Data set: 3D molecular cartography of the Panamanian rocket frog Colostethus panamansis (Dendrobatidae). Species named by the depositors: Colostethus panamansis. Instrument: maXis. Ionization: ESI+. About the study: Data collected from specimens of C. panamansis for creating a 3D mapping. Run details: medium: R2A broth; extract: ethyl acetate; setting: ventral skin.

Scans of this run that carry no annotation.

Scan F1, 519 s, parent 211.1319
strong (>30%): 138.126 154.075 183.150
medium (5-30%): 112.027 112.075 114.091 127.091 139.134 152.059 153.064 155.077 155.153 166.125 166.158 184.153 184.917 185.043 194.117

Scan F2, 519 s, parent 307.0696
strong (>30%): 120.046 123.078 124.086 136.039 184.006 186.033 204.044 213.110 241.109
medium (5-30%): 108.045 121.050 122.071 138.055 148.050 214.093 214.109 242.109 262.110

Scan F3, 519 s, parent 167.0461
strong (>30%): 133.015 151.024
medium (5-30%): 115.011 120.968 132.962 134.982 152.031

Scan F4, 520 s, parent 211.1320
strong (>30%): 154.073
medium (5-30%): 114.088 124.114 127.082 138.127 139.129 153.064 155.078 155.154 166.127 183.144 184.960 194.117
weak (<5%): 96.083 110.053 115.098 121.028 138.070

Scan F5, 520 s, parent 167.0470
strong (>30%): 151.022
medium (5-30%): 116.000 121.074 133.015 133.047 134.016 135.013 136.104 149.047 152.025 153.020 158.008

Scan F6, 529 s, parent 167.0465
strong (>30%): 133.013 149.048 151.027 152.019
medium (5-30%): 97.043 107.050 120.079 134.013 139.996 147.063 147.090 150.997 153.014 157.003

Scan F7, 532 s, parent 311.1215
strong (>30%): 107.048 120.080 136.076 238.126
medium (5-30%): 108.052 113.035 119.046 121.086 130.067 137.079 146.137 205.097 206.099 211.150 239.124 283.145 303.124 309.085

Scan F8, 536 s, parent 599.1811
strong (>30%): 301.074 321.129
medium (5-30%): 248.033 302.064 305.826 306.870 313.067 319.224 322.136 323.056 323.145 333.050 352.184 369.083 397.046 429.183 504.155 561.039

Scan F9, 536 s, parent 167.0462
strong (>30%): 133.014 151.023
medium (5-30%): 104.977 115.004 138.999 149.045 149.962 153.023 156.999
weak (<5%): 115.997 143.007 152.023

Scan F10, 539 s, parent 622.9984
strong (>30%): 477.989 540.006 558.016
medium (5-30%): 269.935 289.943 331.953 351.958 373.965 393.971 413.977 415.971 455.986 457.983 475.992 478.990 541.011
weak (<5%): 287.947 353.955

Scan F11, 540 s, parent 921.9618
strong (>30%): 140.089 267.103 301.072 302.078 306.125 364.148 393.013 471.040 471.997 485.176 507.615 528.887 585.114 615.190 644.011 711.105 732.262 788.991

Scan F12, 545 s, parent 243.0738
strong (>30%): 172.086 198.066 200.080 216.077
medium (5-30%): 118.063 124.074 130.058 131.065 145.073 151.079 162.057 170.072 173.093 197.128 199.064 201.082 217.080 222.113

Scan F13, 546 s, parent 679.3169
strong (>30%): 292.225 310.236
medium (5-30%): 136.078 156.076 173.091 212.104 247.106 310.150 311.239 434.703 438.207 439.193 456.219 539.253 589.329 589.813 598.321 598.826

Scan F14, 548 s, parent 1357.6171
strong (>30%): 1177.620 1195.632 1196.645
medium (5-30%): 223.087 301.145 410.192 657.158 709.361 803.348 868.389 1030.457 1114.706 1151.652 1178.631 1179.617 1197.657 1198.638 1354.917

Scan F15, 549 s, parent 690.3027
strong (>30%): 310.235 609.315 609.816
medium (5-30%): 136.075 156.076 292.226 311.243 425.693 445.693 454.702 476.716 496.211 496.719 598.316 598.826 600.296 600.814 610.316

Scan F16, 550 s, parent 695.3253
strong (>30%): 170.093 310.236 449.203 553.271
medium (5-30%): 136.074 173.092 175.106 185.090 203.101 285.156 292.230 301.149 311.243 342.177 393.276 411.284 459.719 470.235

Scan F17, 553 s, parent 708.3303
strong (>30%): 336.252
medium (5-30%): 170.093 175.105 203.102 301.148 337.256 342.175 343.179 348.153 419.306 437.288 449.210 450.207 453.206 470.230 553.271 554.281 625.828

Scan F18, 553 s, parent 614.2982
strong (>30%): 136.077 175.107 292.225 310.237 553.266
medium (5-30%): 170.092 173.091 203.099 247.109 301.149 311.237 342.176 348.150 384.189 393.273 411.285 449.201 470.235

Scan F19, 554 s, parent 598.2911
strong (>30%): 292.225 310.237
medium (5-30%): 136.074 156.078 173.092 174.098 239.114 240.095 264.234 284.120 293.233 301.148 311.243 393.277 438.206 439.184 522.216 539.254

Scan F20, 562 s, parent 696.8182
strong (>30%): 156.075 310.237 338.268 456.221 539.256 618.319 618.822
medium (5-30%): 203.101 292.224 311.238 320.260 339.273 393.272 449.207 452.714 463.703 494.323 612.832

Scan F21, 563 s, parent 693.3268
strong (>30%): 136.073 310.235 320.254 338.267 339.276 612.338
medium (5-30%): 126.054 156.077 292.226 301.148 311.235 348.154 393.280 439.200 449.207 452.712 456.220 540.257

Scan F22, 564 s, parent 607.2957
strong (>30%): 136.074 156.078 175.109 292.228 301.144 310.238 539.253
medium (5-30%): 173.094 203.097 247.110 264.230 271.141 348.154 393.275 438.208 439.192 449.194 456.221

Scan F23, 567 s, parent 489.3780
strong (>30%): 444.353
medium (5-30%): 115.071 121.032 123.119 130.052 139.110 255.110 356.177 361.062 369.277 405.705 426.340 427.336 445.282 445.351 446.341 471.395 487.265

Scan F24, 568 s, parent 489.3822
strong (>30%): 444.351
medium (5-30%): 109.106 132.047 144.046 166.050 175.154 211.078 233.044 243.953 246.161 330.341 349.839 426.328 427.349 445.351 446.358 468.186 473.327

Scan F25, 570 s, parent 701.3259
strong (>30%): 336.252 449.204 644.005 698.453
medium (5-30%): 136.073 145.049 156.077 175.107 185.089 301.151 337.254 348.158 419.290 437.289 439.194 456.219 539.256 699.447

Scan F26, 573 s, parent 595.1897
strong (>30%): 149.065 187.037 231.099 245.052 272.108 293.090 295.055 296.937 303.147 319.167 370.162 373.268 381.095 387.216 390.918 438.908 447.225 449.359

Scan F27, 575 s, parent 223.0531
strong (>30%): 117.021 135.080 175.029 176.051 185.925 187.110 190.996 195.074 207.033 209.010 210.011
medium (5-30%): 123.091 137.009

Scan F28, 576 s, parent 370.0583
strong (>30%): 224.020
medium (5-30%): 133.083 145.067 180.067 208.996 211.092 225.015 226.017 238.150 251.137
weak (<5%): 209.998 237.112 239.056 256.862 294.287 295.147 313.948 315.037

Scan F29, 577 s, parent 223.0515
strong (>30%): 114.945 119.046 137.967 169.035 176.102 178.141 182.035 191.004 192.909 196.977 207.029 207.052 209.011 211.003
medium (5-30%): 151.023 167.051 199.045 210.007

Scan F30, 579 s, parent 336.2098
strong (>30%): 193.170 221.166 239.175
medium (5-30%): 105.074 116.070 121.074 123.061 139.090 159.099 194.168 203.155 222.167 228.995 238.140 240.134 240.176 241.045 247.011

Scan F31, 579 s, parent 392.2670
strong (>30%): 277.228 295.237
medium (5-30%): 95.061 149.029 155.065 164.092 165.101 167.035 185.080 249.227 261.112 278.250 279.201 280.879 294.078 296.241 303.127 349.152

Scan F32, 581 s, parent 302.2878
strong (>30%): 103.057 106.080 125.057 135.118 137.070 137.095 147.059 147.117 179.167 203.091 203.969 211.122 224.130 276.188 284.296 285.156 287.304 300.247

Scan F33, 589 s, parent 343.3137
strong (>30%): 296.293
medium (5-30%): 297.298 325.319 326.307
weak (<5%): 256.259 298.301 327.311

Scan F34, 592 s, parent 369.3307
strong (>30%): 322.310
medium (5-30%): 105.104 130.064 135.112 140.112 176.067 277.029 279.161 323.312 351.342 352.318 353.316
weak (<5%): 107.083 123.118 203.079 206.162 283.124 367.192

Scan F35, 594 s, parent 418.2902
strong (>30%): 275.247 303.241
medium (5-30%): 95.086 125.058 152.068 231.088 276.251 301.233 304.249 371.247
weak (<5%): 144.991 200.066 206.122 235.100 289.106 326.032 333.749 399.208

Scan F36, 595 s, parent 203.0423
strong (>30%): 185.041 186.048
medium (5-30%): 109.015 125.007 184.032 187.052
weak (<5%): 95.088 96.940 96.986 97.009 110.023 116.965 141.131 151.090 155.083 171.025 187.996 195.117

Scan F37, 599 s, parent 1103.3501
strong (>30%): 563.197 564.200
medium (5-30%): 565.198
weak (<5%): 541.217 566.197

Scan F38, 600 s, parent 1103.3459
strong (>30%): 563.197
medium (5-30%): 564.197 565.193
weak (<5%): 424.132 566.198

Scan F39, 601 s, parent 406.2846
strong (>30%): 291.243 309.253
medium (5-30%): 171.013 263.250 273.122 292.246 310.260
weak (<5%): 120.085 151.097 207.033 217.164 219.103 238.108 264.249 291.202 323.155 348.041 389.353

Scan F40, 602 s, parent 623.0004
strong (>30%): 477.990 540.009 558.018
medium (5-30%): 269.939 287.950 289.944 311.948 331.956 351.964 391.978 393.973 413.980 415.976 455.989 457.986 475.994 541.009 559.021

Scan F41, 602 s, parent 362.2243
strong (>30%): 121.076 247.179
medium (5-30%): 107.083 109.065 121.040 122.084 136.086 139.010 151.086 161.095 163.085 173.105 219.189 221.192 248.184 265.192 291.140 359.309

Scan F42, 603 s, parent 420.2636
strong (>30%): 259.218 287.211 305.260 323.269
medium (5-30%): 123.080 137.024 137.136 161.105 203.113 259.181 260.222 271.209 277.260 288.214 305.216 307.269 323.319 324.265

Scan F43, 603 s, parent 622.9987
strong (>30%): 477.990 540.007 558.017
medium (5-30%): 289.945 311.950 331.956 351.960 353.956 373.967 393.970 395.969 413.980 415.976 455.992 457.984 475.994 541.009
weak (<5%): 349.967

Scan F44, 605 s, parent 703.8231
strong (>30%): 292.226 310.237
medium (5-30%): 136.075 159.086 173.092 186.089 247.103 265.118 284.125 293.227 301.145 311.239 320.166 348.145 451.194 459.207 622.836 644.022

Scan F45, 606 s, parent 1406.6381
strong (>30%): 935.432 936.424 1244.646 1245.639
medium (5-30%): 529.226 559.975 899.383 901.411 917.412 918.429 1097.490 1098.504 1099.490 1181.652 1226.678 1227.663 1246.685 1247.651

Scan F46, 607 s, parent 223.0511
strong (>30%): 191.000 207.031 209.018
medium (5-30%): 97.063 104.053 132.083 147.012 148.082 149.058 185.039 189.022 191.997 196.949 196.977 210.019 213.039

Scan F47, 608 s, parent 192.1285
strong (>30%): 119.048
medium (5-30%): 109.064 120.055 135.045
weak (<5%): 100.076 118.945 119.090 119.953 121.050 131.928 163.090 165.127 169.950 174.969

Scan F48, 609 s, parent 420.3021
strong (>30%): 305.261 323.267
medium (5-30%): 108.093 135.082 139.082 165.105 192.140 209.121 277.256 278.272 303.241 304.250 306.256 321.247 322.259 324.273
weak (<5%): 96.993 401.378

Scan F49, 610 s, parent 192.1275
strong (>30%): 119.049
medium (5-30%): 109.065 118.065 120.051 135.041
weak (<5%): 95.087 105.068 110.066 120.126 121.032 121.064 126.091 130.035 135.921 137.081 138.088 149.058 174.148

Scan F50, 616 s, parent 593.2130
strong (>30%): 163.082 277.117 292.192 363.160 376.189 377.186 415.211 433.201 494.180 495.182 514.272 515.279
medium (5-30%): 365.119 470.315 499.250 513.279 547.242 548.278

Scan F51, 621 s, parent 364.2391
strong (>30%): 221.203 249.197 267.207
medium (5-30%): 116.067 250.197 268.210
weak (<5%): 109.039 120.097 127.051 133.067 147.091 151.085 154.098 205.172 221.173 222.198 231.187 232.195

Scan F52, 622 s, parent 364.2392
strong (>30%): 221.200 249.195 267.205
medium (5-30%): 123.052 135.093 151.086 222.202 231.098 250.198 268.210 269.210 318.255
weak (<5%): 109.044 147.005 173.072 179.152 232.188 330.204

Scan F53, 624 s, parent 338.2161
strong (>30%): 140.071 166.051 184.059 302.213 320.223
medium (5-30%): 98.059 138.056 139.055 150.053 152.073 167.043 185.063 194.077 204.099 219.121 232.132 276.231 321.223

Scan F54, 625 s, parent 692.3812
strong (>30%): 136.076 181.095 310.238 393.271
medium (5-30%): 141.065 167.080 175.108 185.091 203.105 292.225 293.238 311.238 348.161 411.281 476.321 494.327 622.027 657.378

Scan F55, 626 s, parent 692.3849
strong (>30%): 310.235
medium (5-30%): 126.054 136.076 157.099 167.081 175.107 181.097 185.092 186.091 203.101 237.124 282.144 292.230 311.244 348.147 393.276 394.270 411.280

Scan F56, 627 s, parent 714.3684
strong (>30%): 107.040 136.076 163.049 206.134 225.066 233.118 235.058 262.061 286.116 301.182 350.184 409.177 453.186 486.190 506.322 555.005 670.372 671.382

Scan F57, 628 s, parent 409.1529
strong (>30%): 137.008 171.012 173.009
medium (5-30%): 110.094 137.068 158.955 163.053 172.019 199.042 225.044 226.125 239.076 259.161 273.151 289.177 321.045 325.209 333.130

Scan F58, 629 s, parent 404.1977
strong (>30%): 175.016 331.129
medium (5-30%): 147.111 171.011 176.014 184.058 193.024 208.104 231.082 275.068 332.133 387.187
weak (<5%): 168.098 224.127 230.021 231.026 265.072 339.083

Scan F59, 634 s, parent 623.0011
strong (>30%): 477.987 540.009
medium (5-30%): 331.950 393.972 413.978 415.974 437.195 455.989 475.994 541.014 558.019
weak (<5%): 289.946 351.966 457.977 479.001 559.023

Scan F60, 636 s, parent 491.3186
strong (>30%): 139.051
medium (5-30%): 107.054 115.072 121.040 140.052 153.061 186.104 206.117 235.092 248.991 437.189 444.352 445.335 446.344 473.329 474.335 475.345
weak (<5%): 107.088

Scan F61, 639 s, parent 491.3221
strong (>30%): 139.050
medium (5-30%): 121.038 123.114 131.034 141.120 149.132 152.057 153.125 190.150 299.268 432.228 444.357 446.352 447.368 472.331 473.334 474.329 489.442

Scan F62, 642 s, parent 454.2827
strong (>30%): 339.243 357.253
medium (5-30%): 199.088 311.246 340.245 358.255
weak (<5%): 95.063 185.109 200.090 202.085 211.124 213.029 237.104 249.134 312.260 340.198 359.227 359.264

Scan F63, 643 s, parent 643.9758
strong (>30%): 437.195
medium (5-30%): 171.017 172.035 185.084 192.976 209.105 242.119 247.008 267.060 282.860 317.215 387.248 395.268 423.335 438.205 553.964 641.378 641.455

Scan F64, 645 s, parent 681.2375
strong (>30%): 175.111 237.122 259.121 353.160 437.203 438.184 545.274 591.276 592.288 593.275 635.264 679.447
medium (5-30%): 281.122 351.166 384.206 389.145 546.274 678.470

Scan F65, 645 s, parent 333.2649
strong (>30%): 225.043
medium (5-30%): 96.047 98.067 101.043 135.113 167.050 186.078 207.036 223.062 226.046 227.037 265.020 281.054 283.044 299.064 300.043 300.067 331.224

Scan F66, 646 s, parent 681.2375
strong (>30%): 132.988 149.093 153.125 183.058 197.074 317.202 338.116 347.172 367.172 402.151 437.194 438.207 451.193 533.989 589.255 591.272 622.028 647.297

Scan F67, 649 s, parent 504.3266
strong (>30%): 152.056 486.341
medium (5-30%): 153.055 182.048 487.350
weak (<5%): 135.032 169.176 209.123 218.961 296.147 323.155 329.165 362.010 422.216 444.345 461.263 485.322 488.352

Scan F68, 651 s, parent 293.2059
strong (>30%): 152.071 178.085 196.169 236.199 276.193
medium (5-30%): 98.061 124.071 150.090 166.086 179.087 197.174 220.132 233.155 237.204 248.198 249.154 258.175 265.197

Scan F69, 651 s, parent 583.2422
strong (>30%): 123.006 196.167 293.220 317.196 393.216 558.000 558.049 581.331 581.403
medium (5-30%): 184.133 186.155 247.006 253.105 273.151 281.182 311.202 429.277 491.264

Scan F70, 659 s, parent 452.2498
strong (>30%): 311.258
medium (5-30%): 121.102 137.096 141.061 151.146 159.124 161.131 174.979 237.220 247.174 268.146 280.264 281.262 287.155 312.266 317.265 324.047 390.162

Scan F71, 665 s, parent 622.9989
strong (>30%): 477.990 540.011 558.019
medium (5-30%): 247.931 287.946 289.938 331.951 349.962 351.964 353.960 373.966 393.970 413.979 415.973 455.990 457.982 475.991 541.010

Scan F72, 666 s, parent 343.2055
strong (>30%): 161.044 285.140 285.183 341.209
medium (5-30%): 113.062 142.088 158.976 171.064 184.889 185.071 196.097 200.102 202.099 213.065 245.063 271.204 275.151 296.240

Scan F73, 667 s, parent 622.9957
strong (>30%): 477.990 540.006
medium (5-30%): 125.991 245.938 289.943 311.946 331.957 351.958 393.970 413.977 415.975 455.985 457.979 475.992 478.984 541.008 558.015 559.017

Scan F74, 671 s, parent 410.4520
strong (>30%): 109.103 111.116 123.081 136.074 140.966 147.127 149.133 156.996 166.058 171.012 172.012 173.011 176.109 211.041 225.061 242.278 254.209 364.157
